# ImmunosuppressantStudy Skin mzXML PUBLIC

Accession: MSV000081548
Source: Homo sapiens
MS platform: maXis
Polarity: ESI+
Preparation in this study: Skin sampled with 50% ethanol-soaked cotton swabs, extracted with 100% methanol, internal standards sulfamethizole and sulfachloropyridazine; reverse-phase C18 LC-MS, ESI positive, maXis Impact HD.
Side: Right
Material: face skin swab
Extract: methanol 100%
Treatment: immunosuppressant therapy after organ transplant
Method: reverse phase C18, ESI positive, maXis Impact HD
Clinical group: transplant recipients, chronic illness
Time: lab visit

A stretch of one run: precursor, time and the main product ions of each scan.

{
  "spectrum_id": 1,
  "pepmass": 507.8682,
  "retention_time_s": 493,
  "mz": [89.0601,102.0663,133.0857,144.0788,177.1115,217.1025,221.1391,239.1464,283.1760,331.1710,333.1880,375.1980,377.2151,419.2249,421.2411,435.2199,437.2355,455.3311,465.2649,481.2611,485.3501],
  "intensity": [51,6,100,9,59,6,23,6,12,9,22,12,30,10,23,8,17,8,7,30,7]
}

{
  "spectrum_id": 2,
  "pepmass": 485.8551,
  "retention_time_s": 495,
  "mz": [89.0592,93.0802,124.0411,133.0849,137.1017,151.1113,173.0819,175.1151,177.1126,221.1437,233.1147,233.2316,234.1182,251.1249,320.2597,333.1939,334.1848,347.1689,377.2163,421.2461,437.2429,481.2658,483.3416],
  "intensity": [6,4,5,11,3,4,4,4,3,5,100,3,10,6,7,5,4,5,5,5,3,14,3]
}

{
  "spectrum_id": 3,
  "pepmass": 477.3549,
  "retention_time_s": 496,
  "mz": [97.0652,124.0416,169.0541,193.0865,194.0895,249.1571,262.1473,320.2592,438.3305,455.3436,475.3283,475.3526,477.3542],
  "intensity": [1,2,1,1,1,2,2,4,2,2,1,3,100]
}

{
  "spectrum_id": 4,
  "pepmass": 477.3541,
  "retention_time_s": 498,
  "mz": [101.0540,107.0830,121.0984,124.0364,168.9893,197.0880,235.1270,285.1328,306.1362,320.2629,321.2380,362.1922,461.3584,475.3909,477.3536],
  "intensity": [5,4,5,4,5,4,6,5,4,6,5,8,4,5,100]
}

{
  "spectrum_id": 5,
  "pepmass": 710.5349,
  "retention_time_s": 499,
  "mz": [124.0392,125.0428,149.0232,320.2581,321.2628,707.4772,708.4710],
  "intensity": [27,3,7,100,29,6,4]
}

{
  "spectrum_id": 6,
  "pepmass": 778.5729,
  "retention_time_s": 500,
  "mz": [177.1140,283.2636,311.2934,778.5731],
  "intensity": [1,2,2,100]
}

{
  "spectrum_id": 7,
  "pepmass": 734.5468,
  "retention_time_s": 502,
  "mz": [133.0839,227.1280,249.1104,250.1130,283.2645,475.2279,505.3513,543.3617,731.4692,732.4742,734.5463],
  "intensity": [2,2,7,1,2,3,1,2,23,14,100]
}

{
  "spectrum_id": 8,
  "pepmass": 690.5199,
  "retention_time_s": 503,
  "mz": [227.1299,261.1453,415.2238,433.2135,484.3827,501.3466,505.3500,687.4396,687.4858,688.4449,690.5189],
  "intensity": [3,1,1,2,2,1,1,3,2,2,100]
}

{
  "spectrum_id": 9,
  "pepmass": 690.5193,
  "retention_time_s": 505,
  "mz": [125.0987,133.0850,144.0739,146.9832,157.0786,183.0963,189.1123,201.1464,201.1690,209.1147,227.1288,263.2450,281.0987,283.2614,312.2970,335.1785,349.2649,394.3757,397.2223,415.2275,417.2252,420.2495,431.2021,433.2209,483.3639,489.3575,505.3516,588.5460,611.8214,613.3412,635.4571,653.4590,687.4423,688.4420,688.9562,690.5186],
  "intensity": [16,30,14,13,13,15,41,13,19,21,29,14,16,20,15,13,13,18,21,18,14,14,19,15,43,13,27,13,13,14,14,15,51,42,16,100]
}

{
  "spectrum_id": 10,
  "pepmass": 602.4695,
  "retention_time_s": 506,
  "mz": [119.0887,149.0962,189.1276,333.1689,345.2019,346.2051,347.2190,381.3557,599.3940,599.4552,602.4687],
  "intensity": [2,2,2,1,2,3,2,2,1,2,100]
}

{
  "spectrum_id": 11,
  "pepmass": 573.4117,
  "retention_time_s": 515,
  "mz": [317.1724,318.1753,319.1824,573.4135],
  "intensity": [100,18,3,26]
}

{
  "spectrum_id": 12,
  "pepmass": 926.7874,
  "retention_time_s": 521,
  "mz": [95.0891,99.1205,111.1193,117.0925,139.1505,141.1667,155.1780,167.1217,169.1914,179.1513,183.2104,191.1065,198.2310,223.0942,227.1995,228.2058,253.2882,255.2269,271.1222,311.3279,312.3314,369.3720,370.3744,407.3897,419.2357,427.4077,441.2965,442.2984,486.4635,505.3807,507.3811,517.3845,591.4417,922.6357,923.6233,926.7852],
  "intensity": [9,17,11,23,12,15,11,9,19,10,22,16,11,10,100,15,30,14,14,52,14,38,15,10,11,12,11,12,10,12,11,11,11,9,13,22]
}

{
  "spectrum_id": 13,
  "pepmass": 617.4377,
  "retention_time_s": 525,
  "mz": [97.0663,97.1055,111.1056,139.0376,163.1121,181.0856,187.0973,198.0849,237.1589,265.1025,273.1422,315.1663,317.1666,331.1550,333.1666,333.6812,334.1710,334.9807,335.1831,337.2609,345.1992,357.2103,359.1827,361.1975,361.2362,363.2103,375.2880,411.3584,413.2059,427.3639,473.3585,477.9847,498.2756,606.3799,615.4249,617.4366],
  "intensity": [2,2,2,2,2,2,2,2,2,2,3,3,2,5,35,2,6,2,6,2,3,2,4,2,3,2,2,2,2,2,3,3,2,2,7,100]
}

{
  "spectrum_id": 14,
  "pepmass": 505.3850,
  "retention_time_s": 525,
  "mz": [117.0737,151.1136,173.0938,181.0811,203.0287,280.2643,307.1508,370.2368,399.2586,502.3464,502.4084,502.8485,503.2440,503.2807,503.3720,505.3845],
  "intensity": [4,7,4,3,4,4,4,4,5,4,3,3,3,6,5,100]
}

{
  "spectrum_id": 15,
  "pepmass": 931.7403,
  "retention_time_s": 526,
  "mz": [107.0809,111.1130,117.0893,133.0854,135.0827,177.1644,183.2093,186.1184,207.1392,227.2064,232.1803,233.1148,251.1299,253.1398,261.1471,283.2615,311.2861,373.2260,421.3213,451.2663,455.3211,463.2234,485.3755,499.2807,502.3826,531.4336,545.3462,617.4459,815.5231,820.7977,927.7806,928.0955,928.6527,929.6035,929.6554,931.7388],
  "intensity": [2,2,2,3,3,3,4,2,2,2,2,3,2,3,2,4,3,2,2,3,4,3,3,3,2,2,2,4,2,2,2,3,3,5,5,100]
}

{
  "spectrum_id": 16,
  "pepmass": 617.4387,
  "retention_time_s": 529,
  "mz": [95.0861,97.0996,107.0936,137.0985,177.0886,207.1321,211.1008,212.1495,218.1962,231.2072,233.0823,237.1023,239.2291,262.2601,268.9914,269.1924,289.0975,305.1525,307.1946,315.1547,331.1520,331.1886,333.1663,334.1669,335.1814,336.1819,345.2004,361.2354,363.2132,375.2426,479.3733,480.3799,481.3693,615.4280,615.5328,617.4370],
  "intensity": [3,3,3,3,4,3,4,3,3,3,4,3,3,3,3,4,3,3,6,4,11,3,68,13,3,5,5,4,14,3,7,3,3,12,6,100]
}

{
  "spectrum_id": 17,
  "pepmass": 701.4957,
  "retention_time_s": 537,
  "mz": [103.0377,111.0491,124.0856,167.1090,227.1249,249.0317,249.1104,261.1445,262.1506,277.1393,283.2634,303.1569,307.1891,311.3331,317.1767,326.2872,377.2172,378.2327,415.2079,417.2245,417.3216,418.2283,419.2446,439.3671,443.2383,445.2559,461.3574,465.2409,531.3945,545.4239,546.4207,561.3987,587.4301,698.4808,699.4814,701.4968],
  "intensity": [6,5,5,8,5,5,8,16,6,5,8,5,5,6,12,5,5,5,14,47,6,17,14,9,9,8,6,5,6,9,7,6,9,9,39,100]
}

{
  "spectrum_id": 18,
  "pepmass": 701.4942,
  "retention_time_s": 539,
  "mz": [95.0839,99.0820,124.0874,137.0598,151.1114,153.0893,165.0928,171.0997,175.0357,179.1033,189.1081,193.0862,193.1194,225.0984,249.1039,261.1466,279.1246,289.1814,291.1550,317.1758,333.1660,360.2207,390.2854,415.2075,416.2116,417.2255,418.2254,419.2319,445.2512,445.2891,539.4245,589.4534,698.4901,698.9883,699.4795,701.4955],
  "intensity": [7,6,10,6,7,6,7,6,6,6,7,6,6,5,5,22,7,5,7,9,7,6,6,18,7,72,9,8,14,6,10,6,11,6,40,100]
}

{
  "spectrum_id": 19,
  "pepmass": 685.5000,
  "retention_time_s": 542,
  "mz": [87.0436,109.0665,178.1692,189.1234,193.1203,194.1698,195.0970,213.0966,227.1994,247.1330,253.1484,261.1498,289.1377,291.2082,293.1736,313.2861,317.1672,343.2203,345.2018,347.2149,383.2175,399.2141,400.2173,401.2306,402.2315,403.2409,404.2388,405.2312,429.1960,429.2612,430.2699,431.2740,432.2766,507.3236,683.4893,685.4994],
  "intensity": [5,7,4,4,8,4,4,4,8,7,7,16,8,5,5,7,5,5,5,5,7,21,5,100,39,17,5,5,6,32,10,7,5,5,18,55]
}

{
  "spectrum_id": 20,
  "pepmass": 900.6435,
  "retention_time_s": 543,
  "mz": [117.0912,133.0897,175.1318,181.0838,191.0949,193.1417,217.1214,233.1742,277.1781,289.1434,291.2931,301.1779,313.2017,317.1687,319.1825,323.1498,331.7273,349.2038,371.2336,430.2631,432.3070,447.2924,455.1677,575.4349,601.4480,621.4277,643.4370,673.4672,675.5235,784.9870,785.5434,843.5855,897.5899,897.6329,897.6809,898.6111],
  "intensity": [64,26,72,23,31,23,25,100,23,25,26,35,26,43,25,26,23,34,30,23,28,36,23,32,22,47,22,25,23,23,25,30,46,41,27,36]
}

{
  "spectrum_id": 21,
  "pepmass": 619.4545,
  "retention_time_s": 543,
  "mz": [113.0115,141.0922,141.1703,159.1237,179.0635,189.1166,193.1555,195.0997,209.0791,211.0937,263.1642,264.1597,277.1133,283.2701,290.0132,301.1882,307.1873,320.1807,333.1584,335.1833,361.2361,362.2468,363.2017,393.9687,411.3633,412.3636,433.3420,434.3515,451.3649,477.9854,540.0105,616.4217,616.5795,617.4441,617.4703,619.4542],
  "intensity": [9,10,9,7,8,8,7,8,7,55,9,8,8,8,8,8,19,8,12,11,22,8,10,15,39,12,43,9,11,8,20,8,8,33,44,100]
}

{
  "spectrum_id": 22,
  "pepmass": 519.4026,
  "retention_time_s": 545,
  "mz": [121.0964,263.1620,264.1653,517.3918,519.4023],
  "intensity": [4,100,18,5,13]
}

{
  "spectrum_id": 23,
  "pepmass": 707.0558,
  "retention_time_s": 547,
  "mz": [83.0905,97.1001,100.0458,127.1462,134.0965,165.0894,167.1128,174.1017,195.0972,225.1084,227.1998,233.1771,237.1379,254.2918,279.1648,311.2919,369.3709,379.1614,387.2308,399.2170,419.2386,420.2416,421.2226,429.2862,461.3596,489.3406,505.3787,541.4002,563.4223,649.4688,679.4620,703.5145,704.5155,704.7819,705.5010,705.5189],
  "intensity": [20,23,20,35,20,29,20,20,28,22,23,25,26,29,37,36,30,21,24,21,33,23,21,42,23,26,32,23,41,23,21,59,38,23,72,100]
}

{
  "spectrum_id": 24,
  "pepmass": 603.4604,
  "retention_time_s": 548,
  "mz": [123.0421,139.1190,190.0955,205.0830,227.2039,233.1144,267.1302,301.2003,304.2194,307.1886,312.3105,317.1716,318.1736,319.1887,320.1914,321.1948,329.1606,345.2036,557.5036,601.4432,601.5265,603.4556],
  "intensity": [4,4,5,5,4,5,3,5,3,6,3,6,4,100,27,5,3,3,3,14,6,35]
}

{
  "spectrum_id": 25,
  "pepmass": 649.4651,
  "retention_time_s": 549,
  "mz": [80.0598,97.0992,108.9978,117.0846,123.0799,145.0940,175.1094,189.1204,211.0951,212.0859,237.1837,291.1546,305.1754,309.2780,315.1531,333.1644,334.1718,335.1848,335.2326,363.2121,364.2167,371.2440,389.2242,390.2009,390.2349,393.2274,394.2247,439.3763,462.3543,505.3446,623.4376,629.0920,645.4733,646.4741,647.4796,649.4671],
  "intensity": [8,8,9,8,8,7,10,8,29,7,7,11,8,21,10,16,8,17,7,12,8,10,8,8,10,24,9,10,8,8,7,9,13,37,68,100]
}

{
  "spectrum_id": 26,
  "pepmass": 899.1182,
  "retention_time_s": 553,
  "mz": [87.0438,88.0481,115.0422,115.0769,116.0861,117.0884,119.0515,133.0853,175.1366,203.1281,221.1422,229.1409,233.1700,239.2327,261.1704,291.1568,308.2375,329.1726,329.1990,341.1962,359.2027,415.3181,417.2403,457.2753,475.2917,517.3748,545.3641,585.3430,586.3737,613.4103,645.3749,683.4642,895.5249,895.6424,896.6356,899.1140],
  "intensity": [100,39,21,32,22,26,22,21,26,65,32,31,38,24,95,29,22,28,30,45,23,30,22,31,22,26,23,23,26,23,23,24,22,23,30,30]
}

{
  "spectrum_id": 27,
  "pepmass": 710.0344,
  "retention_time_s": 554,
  "mz": [113.0982,113.1326,121.1029,169.1918,179.1203,182.0899,183.2086,188.1018,198.0796,221.1199,227.2008,228.2042,233.0705,249.1134,252.1241,255.1211,265.1288,279.1556,301.2156,311.3271,327.1911,369.3684,401.2315,415.2064,420.2394,425.2346,427.2504,429.2713,453.2983,455.2438,490.3510,565.4710,585.4492,706.5358,707.4677,710.0334],
  "intensity": [6,7,6,6,6,6,6,7,6,8,50,10,6,6,6,7,6,10,6,11,10,9,6,7,6,8,8,7,8,6,8,8,6,6,9,100]
}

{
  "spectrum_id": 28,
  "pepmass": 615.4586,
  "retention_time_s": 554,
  "mz": [81.0662,107.0337,109.0667,111.0707,151.1108,153.0909,159.1119,161.0939,163.0674,183.0595,195.1095,201.1492,223.1427,225.0715,235.1315,259.1682,273.1262,301.1371,305.1723,307.1877,317.1730,319.1880,329.1659,331.2187,334.2109,344.2526,359.2222,361.2385,411.3639,412.3629,413.3710,439.3683,551.4296,612.4124,613.4437,615.4630],
  "intensity": [10,10,11,15,15,12,14,10,12,10,10,10,10,10,13,13,11,13,18,11,66,16,12,12,12,12,22,12,100,26,12,11,10,10,15,37]
}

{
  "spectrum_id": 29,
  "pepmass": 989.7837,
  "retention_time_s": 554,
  "mz": [83.0596,117.0739,117.0954,118.0975,121.1007,139.1133,161.0975,166.0948,195.1004,233.0729,256.0986,321.1634,345.2200,377.2016,395.2424,411.2310,433.2885,505.3759,513.3741,533.5253,585.4341,628.4841,645.4276,673.4658,692.4860,733.5156,787.5568,807.5571,843.5535,847.5897,931.0720,985.6687,985.7238,986.7037,987.7112,989.7856],
  "intensity": [4,4,3,3,3,4,3,3,3,3,3,3,3,3,3,3,3,4,4,3,3,3,3,3,5,3,4,3,3,3,3,5,4,4,11,100]
}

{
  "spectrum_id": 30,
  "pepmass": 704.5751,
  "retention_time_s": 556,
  "mz": [81.0716,85.1016,111.1138,117.0926,125.0953,141.1655,183.2077,209.1180,227.2022,283.2626,305.1737,311.3030,311.3298,369.3724,374.2276,389.2584,391.2090,391.2517,393.2307,405.2472,417.2226,418.2274,419.2455,429.3038,439.3410,445.3479,447.2777,505.3427,505.3964,507.4035,645.4647,671.3804,679.4413,701.3996,701.4983,702.5002],
  "intensity": [14,14,16,35,15,15,26,19,60,15,16,27,20,38,13,15,23,15,19,19,48,42,18,15,13,14,19,17,14,14,13,16,13,24,88,100]
}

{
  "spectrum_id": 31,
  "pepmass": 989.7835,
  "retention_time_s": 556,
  "mz": [97.1018,111.0806,123.0435,151.0737,156.1840,163.0827,165.0929,168.1828,198.2282,211.0433,217.2034,231.1743,250.1136,253.2906,285.1302,313.3353,334.1690,353.2324,361.2408,370.3740,393.2061,483.3558,515.4022,518.4856,589.3291,603.4210,673.5015,720.5553,732.5504,746.3775,985.7017,985.7593,986.6721,987.6941,987.8287,989.7852],
  "intensity": [4,6,4,9,3,4,3,4,4,3,4,3,4,4,4,6,3,3,4,5,4,4,4,4,4,3,4,4,4,3,4,4,5,15,5,100]
}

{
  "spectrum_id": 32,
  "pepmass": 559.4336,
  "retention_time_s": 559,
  "mz": [109.1059,123.0426,135.0042,135.0797,135.1061,139.1121,167.0664,175.1204,177.1347,187.1498,191.1374,195.1228,198.1581,215.0574,227.1978,233.1153,234.0810,234.1200,235.1262,251.1253,253.1379,261.1442,263.1602,291.1956,301.1845,367.2049,373.2707,379.2387,411.2577,457.2922,515.3161,526.7080,556.4169,557.4213,557.4850,559.4329],
  "intensity": [8,8,9,8,8,10,11,9,11,8,9,9,9,9,8,100,9,11,15,15,13,20,11,8,10,8,8,9,8,11,10,7,11,16,23,55]
}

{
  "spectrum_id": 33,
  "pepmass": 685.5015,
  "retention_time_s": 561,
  "mz": [96.9192,99.0799,127.1101,133.0864,191.1400,225.0434,227.1245,249.1123,283.2576,291.1588,295.1562,347.2137,359.0233,361.2306,375.2149,377.2303,385.2340,387.2106,389.2314,399.2142,401.1033,401.2297,402.2312,403.2372,405.2481,411.3614,429.2581,431.2809,443.3526,543.3833,559.3499,650.4086,683.4078,683.4870,683.6121,685.4999],
  "intensity": [5,5,7,5,6,7,9,13,6,6,6,10,11,12,10,7,7,7,8,16,6,100,35,11,8,8,10,6,6,6,6,5,8,21,7,63]
}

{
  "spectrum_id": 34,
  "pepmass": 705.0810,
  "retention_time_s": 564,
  "mz": [99.0838,99.1185,113.1345,152.0409,175.1358,176.1391,223.0866,227.2002,233.1510,233.1786,253.2894,311.3345,369.3734,371.2493,389.2561,401.2401,411.3655,431.3007,447.2714,481.3777,525.4164,547.4406,548.4429,589.4366,621.4162,645.4733,647.5023,679.4639,680.4538,687.5161,701.2826,701.4525,701.5254,702.4407,702.5153,703.5112],
  "intensity": [31,35,26,23,29,24,31,34,35,39,45,53,48,26,29,32,30,24,30,28,23,25,27,24,36,22,22,34,25,22,22,24,24,25,39,100]
}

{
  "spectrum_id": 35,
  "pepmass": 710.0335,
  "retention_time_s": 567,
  "mz": [97.1005,169.1904,175.1434,181.0891,196.1083,211.0921,227.1993,249.1453,255.2322,263.1283,312.3297,341.1523,369.3713,371.2373,373.2607,399.2108,401.2304,429.2605,430.2614,431.2881,487.3369,489.3522,545.3715,546.3678,558.8597,608.4902,624.5154,661.4490,679.4590,680.4828,706.5255,707.5366,710.0334],
  "intensity": [5,5,6,4,5,4,11,7,6,4,4,4,9,4,4,7,5,13,5,4,5,4,5,4,4,4,4,4,4,4,6,7,100]
}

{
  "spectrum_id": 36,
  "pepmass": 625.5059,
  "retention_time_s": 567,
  "mz": [139.0766,147.0826,151.1120,153.0902,163.1450,167.1035,179.1537,183.1009,195.0988,209.1159,211.0902,213.1110,237.1558,269.2419,277.1811,278.1830,283.2350,283.2664,284.2657,294.1783,294.9371,295.1566,295.1909,297.2782,311.2974,313.2713,315.1578,317.1720,345.2040,539.9984,541.0130,622.0309,623.0291,623.2833,623.4656,625.4972],
  "intensity": [9,11,17,10,9,13,7,11,17,11,14,12,7,18,19,16,7,27,8,8,7,8,12,17,10,9,48,70,9,10,8,20,9,9,10,100]
}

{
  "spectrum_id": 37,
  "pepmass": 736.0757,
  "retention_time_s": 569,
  "mz": [87.0466,111.1141,117.0928,127.0877,133.0814,144.0931,151.1114,183.1193,209.1151,211.1300,227.2011,233.1665,235.1317,239.2246,250.1485,255.1515,281.2512,283.2617,284.2702,289.2266,311.3330,345.2038,369.3681,378.2156,411.3747,421.2293,427.2442,429.2232,450.2945,481.3132,505.3415,679.4663,733.5550,733.8279,734.4632,734.5527],
  "intensity": [29,26,31,18,24,19,30,18,21,23,55,25,21,18,22,23,34,100,37,21,38,27,34,24,29,20,19,19,20,23,25,31,71,28,30,49]
}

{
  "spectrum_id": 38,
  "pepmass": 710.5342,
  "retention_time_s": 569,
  "mz": [87.0614,101.0711,117.0919,125.0915,147.1213,167.1037,184.0569,191.1898,209.1136,259.1671,279.1643,283.2617,311.3261,313.2401,341.0957,359.2241,369.3740,399.2102,399.2598,400.4299,401.2289,427.2475,428.2455,429.2637,431.2961,432.2569,447.2935,645.4356,679.4623,680.4457,703.1334,708.5456,710.5339],
  "intensity": [6,16,12,10,6,13,7,7,10,10,7,14,12,6,7,10,8,10,11,6,19,9,6,23,7,8,8,14,9,7,7,8,100]
}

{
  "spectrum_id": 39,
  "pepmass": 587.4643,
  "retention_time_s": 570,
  "mz": [123.0478,161.1277,193.1165,195.0752,197.8665,207.1097,229.1559,239.0920,239.1998,245.1436,255.1496,255.2387,261.1487,275.1621,276.1643,281.1486,282.1546,289.1777,301.1729,303.1930,325.1368,333.1501,340.1803,396.3815,418.2433,419.3007,420.2500,447.3409,467.2442,474.3127,475.3091,530.3745,531.3789,584.4755,585.4473,587.4629],
  "intensity": [4,4,4,6,4,4,4,7,4,4,4,4,9,100,30,4,4,6,6,4,4,4,4,4,5,4,7,4,4,20,6,4,6,3,12,15]
}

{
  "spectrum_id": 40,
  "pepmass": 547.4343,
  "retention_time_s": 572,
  "mz": [263.1619,264.1644,265.1664,547.4321],
  "intensity": [100,15,4,23]
}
